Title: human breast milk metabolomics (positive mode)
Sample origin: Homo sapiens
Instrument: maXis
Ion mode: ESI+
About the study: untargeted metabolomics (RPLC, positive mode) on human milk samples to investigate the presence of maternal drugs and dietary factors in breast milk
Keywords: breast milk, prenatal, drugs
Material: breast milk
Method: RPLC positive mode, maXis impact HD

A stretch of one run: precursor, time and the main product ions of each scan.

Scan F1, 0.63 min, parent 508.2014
107.0504 4
109.0272 5
120.0808 100
121.0844 21
129.0517 6
131.0480 7
145.0498 12
149.0607 16
163.0577 7
166.0862 92
167.0912 13
248.9780 5
279.0340 6
365.1009 8

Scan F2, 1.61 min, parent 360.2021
85.0282 13
91.0367 23
96.0310 10
97.0305 12
102.0916 100
103.0931 10
121.1094 10
123.1184 65
127.0365 19
159.0289 36
195.0533 12
216.9515 10
220.0072 11
360.2016 19

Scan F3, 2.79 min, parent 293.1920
79.0540 7
84.0811 15
95.0853 7
99.0435 25
101.0231 14
102.0913 80
123.1164 27
124.1194 10
128.1077 9
145.0498 58
146.0540 8
202.1080 100
203.1105 17
228.1261 11

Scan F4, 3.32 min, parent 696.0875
86.0985 37
102.0562 50
110.0724 36
129.1034 100
136.0760 84
157.0624 36
173.1271 40
213.0875 36
231.0963 38
310.1768 77
349.6787 44
500.2817 45
540.2628 39
629.3256 58

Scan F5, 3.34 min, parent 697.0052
110.0716 44
129.1019 53
136.0772 58
171.0768 39
181.1007 48
189.0866 51
199.0710 85
217.0852 79
310.1771 100
311.1784 46
387.1998 58
500.2861 48
601.3293 42
629.3291 61

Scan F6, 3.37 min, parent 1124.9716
136.0763 24
147.1130 22
286.1534 19
310.1753 34
439.2204 25
500.2784 25
629.3380 24
1026.9824 48
1027.4890 18
1066.4943 22
1066.9824 17
1075.9757 27
1076.4802 19
1124.9731 100

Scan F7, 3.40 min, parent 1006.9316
86.0953 27
203.1034 28
213.0868 59
231.0973 25
243.1354 39
308.1616 28
310.1755 49
326.1703 70
473.2240 45
540.2634 100
542.2435 42
673.3345 25
740.3805 31
1006.9371 29

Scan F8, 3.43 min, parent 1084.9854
77.1070 14
86.0960 26
147.1106 18
292.1638 13
310.1760 57
500.2856 16
528.2645 18
540.2726 22
629.3307 20
691.3051 14
1026.4806 15
1035.4906 15
1035.9983 37
1084.9954 100

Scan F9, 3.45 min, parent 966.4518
213.0870 59
231.0993 69
243.1327 29
310.1764 47
312.1564 29
326.1717 100
344.1828 35
473.2251 40
540.2653 53
541.2697 24
542.2473 50
637.3173 23
655.3310 27
966.4547 27

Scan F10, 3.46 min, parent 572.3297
110.0719 24
183.1502 100
184.1526 18
205.1187 11
211.1450 23
219.1211 14
252.1106 14
265.1307 11
282.1791 12
308.1787 27
308.6844 16
351.2175 11
365.7050 13
448.2275 10

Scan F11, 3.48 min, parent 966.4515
86.0971 32
213.0869 100
231.0985 63
243.1334 41
308.1613 41
310.1763 36
312.1530 38
326.1724 49
330.1664 44
344.1828 46
413.2012 34
473.2256 38
540.2665 67
542.2440 55

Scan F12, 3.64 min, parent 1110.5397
86.0973 7
102.0663 7
129.0993 10
168.0682 9
183.1509 12
189.1262 7
204.0918 9
211.1434 33
286.1750 100
287.1830 16
385.2410 13
846.7784 7
981.4632 7
1110.5382 9

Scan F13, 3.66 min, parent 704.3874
101.0707 35
110.0708 75
136.0756 35
169.1318 31
183.1507 43
197.1295 27
205.1188 32
252.1105 47
266.1241 59
320.1674 41
362.1996 33
379.2081 68
542.2703 100
543.2736 32

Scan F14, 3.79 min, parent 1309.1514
126.0549 38
138.0549 89
139.0565 21
168.0662 68
186.0766 65
204.0885 95
205.0924 26
286.1790 26
366.1379 100
367.1397 32
368.1405 25
512.1956 19
513.2052 20
1309.1549 26

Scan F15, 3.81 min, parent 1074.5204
126.0559 16
138.0543 49
139.0613 16
144.0652 21
168.0665 20
183.1496 27
184.1563 15
186.0764 18
189.1216 17
204.0863 49
211.1432 33
286.1757 100
287.1733 30
366.1351 19

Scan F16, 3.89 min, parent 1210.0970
126.0526 14
138.0543 100
139.0578 34
159.0985 14
168.0676 58
183.1489 14
186.0773 22
187.1151 14
204.0864 74
205.0928 14
274.0865 15
286.1760 71
366.1400 69
740.0928 14

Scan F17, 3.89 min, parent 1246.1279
115.8367 13
126.0548 14
136.0755 30
138.0559 77
139.0549 16
144.0689 18
168.0657 65
186.0770 44
204.0866 100
274.0928 22
286.1796 37
366.1411 43
367.1427 18
512.1973 14

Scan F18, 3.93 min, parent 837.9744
169.1350 20
171.1479 51
197.1299 31
198.1228 18
199.1447 100
226.1199 41
227.1203 16
244.1661 20
312.2265 22
338.2045 16
409.2826 25
508.3502 23
584.2999 33
682.3825 17

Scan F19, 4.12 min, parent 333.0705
105.0378 17
108.0602 16
124.1127 12
149.0636 14
156.0127 12
157.0673 13
160.0183 13
170.0584 12
173.1075 12
177.0543 28
226.9263 16
240.0038 12
253.0839 13
333.0702 100

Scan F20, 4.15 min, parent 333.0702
89.9379 11
131.0787 13
133.0700 13
157.0845 12
170.0192 9
177.0341 13
181.0905 12
199.0106 12
227.1566 10
248.0614 9
252.0504 10
269.1325 10
322.7526 10
333.0712 100

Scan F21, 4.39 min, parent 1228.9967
126.0534 32
136.0730 14
138.0550 100
139.0596 18
144.0683 24
168.0663 56
186.0762 35
204.0875 61
205.0915 15
274.0924 20
328.2047 15
366.1383 82
569.2068 14
731.2826 14

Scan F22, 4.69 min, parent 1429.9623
126.0549 32
136.0769 100
138.0564 89
186.0783 47
204.0851 73
226.1209 53
260.1047 30
309.1577 30
366.1373 43
388.1613 63
436.2540 56
487.2328 35
784.9363 32
922.4781 32

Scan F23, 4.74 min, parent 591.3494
105.0709 6
179.0826 4
191.0853 4
233.1340 18
234.1339 8
278.1902 100
279.1945 25

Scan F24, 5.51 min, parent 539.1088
358.7231 6
363.1681 8
367.0967 7
380.0777 9
398.0937 7
402.0538 8
405.0887 6
408.0768 10
421.0816 8
466.0831 6
480.1042 11
481.1017 9
482.0956 15
539.1125 100

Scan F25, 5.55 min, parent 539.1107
100.9608 9
138.9379 10
163.0114 15
213.1098 9
218.9384 10
225.1438 9
296.1220 8
316.1388 8
330.9839 9
374.1870 9
438.0919 9
446.1608 9
480.1011 14
539.1082 100

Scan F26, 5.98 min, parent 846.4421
84.0469 18
89.0469 14
110.0699 15
119.0851 100
120.0872 27
133.0617 15
135.0811 34
147.0645 16
253.1710 15
281.1371 16
415.2138 42
416.2274 18
437.1920 69
722.4257 14

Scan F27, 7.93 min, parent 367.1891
116.9736 71
126.9699 28
142.9981 44
156.9795 31
158.9949 50
167.0377 22
170.9965 34
173.0115 31
174.9906 97
176.9882 41
184.9853 36
185.0100 33
189.0050 100
191.0010 27

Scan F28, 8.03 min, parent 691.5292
239.2355 6
240.1321 7
241.0230 9
241.1296 4
243.0188 4
359.2448 4
379.2610 6
405.2178 4
406.2185 4
435.2868 3
463.2386 4
479.2508 4
481.2451 3
691.5284 100

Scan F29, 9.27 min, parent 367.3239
98.9845 7
105.0760 8
109.1036 8
172.1219 7
192.0141 7
193.0954 7
248.1763 7
251.0909 7
256.0320 9
311.1195 7
323.2550 7
362.8738 7
365.1088 23
367.3237 100

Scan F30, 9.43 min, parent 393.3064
121.0311 5
149.0274 100
150.0298 14
166.0311 4
167.0364 6
172.1076 7
174.9935 9
184.0757 9
201.0187 4
210.1502 4
281.1737 6
393.3049 12

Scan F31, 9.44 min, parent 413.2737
57.9073 12
101.0768 10
104.0644 15
159.0319 11
188.0968 12
188.1649 11
189.0204 47
245.1125 11
301.1482 44
302.1488 15
353.1577 13
360.2987 14
410.4840 12
413.2750 100

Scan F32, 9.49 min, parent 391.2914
112.1234 8
121.0301 9
149.0266 100
177.1009 10
181.0886 9
184.8944 25
186.1119 9
187.1508 9
211.9523 8
234.0094 8
264.2738 8
283.1584 8
375.2570 12
389.2720 11

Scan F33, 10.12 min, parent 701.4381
80.9446 2
111.0435 3
119.0876 4
135.0844 3
157.1287 2
184.0718 3
184.8918 2
201.0139 2
365.1070 3
533.2763 2
567.3779 3
572.3734 2
616.8043 2
701.4373 100

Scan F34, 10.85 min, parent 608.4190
95.0846 3
115.0784 3
132.9879 3
137.1345 3
151.1076 3
158.0820 3
239.0296 4
316.1946 3
331.2218 4
331.2834 4
332.2465 3
373.2177 3
590.3947 3
608.4177 100

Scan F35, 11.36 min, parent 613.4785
95.0884 12
103.0344 9
108.0890 10
226.9515 9
281.2517 9
301.2712 9
316.8030 9
331.2248 94
332.2253 28
337.2656 9
379.1630 9
380.9417 9
457.3305 9
613.4794 100

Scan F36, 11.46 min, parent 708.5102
439.2049 18
440.2047 9
495.2652 98
496.2679 38
497.2776 8
551.3289 100
552.3321 44
553.3365 19
607.3909 82
608.3942 28
609.3919 7
663.4525 69
664.4566 38
665.4603 11

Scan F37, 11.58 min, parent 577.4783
90.9724 10
145.0274 10
145.0872 9
162.9988 9
227.0000 9
237.1134 14
242.0022 9
244.8369 9
291.2339 10
343.2313 10
373.2331 18
489.3962 12
509.4166 10
577.4788 100

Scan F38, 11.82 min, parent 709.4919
101.0561 8
121.0563 8
175.0939 10
284.2656 7
355.8091 8
442.2284 9
463.2267 7
495.2582 10
552.3397 9
641.5075 100
642.5115 45
643.5107 9
643.6818 9
643.7895 9

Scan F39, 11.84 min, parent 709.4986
89.0579 20
115.0742 17
121.0633 16
255.3066 15
256.1585 19
495.2657 22
607.3868 20
641.5085 100
642.5146 68
644.5246 18
651.1264 15
706.4772 20
707.3932 17
707.4640 19

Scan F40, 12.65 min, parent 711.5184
90.9747 9
133.0874 8
221.1481 10
232.0634 10
327.2306 8
370.1852 14
389.2532 9
402.2751 8
421.2401 9
465.1204 9
495.2778 12
643.5283 100
644.5356 33
645.5373 22

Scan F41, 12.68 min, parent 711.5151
90.9796 12
165.0972 13
181.0907 12
240.9804 15
271.1545 14
327.2482 21
343.2222 10
497.3098 10
522.2532 10
583.7275 10
643.5295 100
644.5322 55
645.4662 14
645.5345 12

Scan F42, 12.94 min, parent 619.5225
85.1014 10
145.0173 8
165.1038 10
177.1152 9
210.1308 8
247.2041 12
371.2311 8
540.0131 11
606.0936 12
617.4255 11
617.4807 8
617.5181 10
617.5598 8
619.5231 100

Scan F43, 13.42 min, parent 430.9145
76.8891 12
90.9764 33
141.0005 16
158.9630 56
226.9538 12
255.2374 12
257.0572 15
294.9399 17
295.1141 13
354.1674 12
365.1026 100
366.0989 14
387.3245 13
429.3168 12

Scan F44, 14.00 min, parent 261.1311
111.0438 12
121.0647 10
123.1150 11
129.0722 10
133.0650 11
158.0923 9
164.1079 14
190.1265 11
194.0303 9
200.1472 9
217.1537 11
227.1465 9
259.1134 9
261.1310 100

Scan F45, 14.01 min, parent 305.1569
131.0854 9
186.0509 7
191.0211 12
203.0912 8
212.2349 11
229.1011 7
244.1931 10
245.1508 8
264.1485 7
275.0791 7
286.1236 9
303.1407 16
303.1768 8
305.1572 100
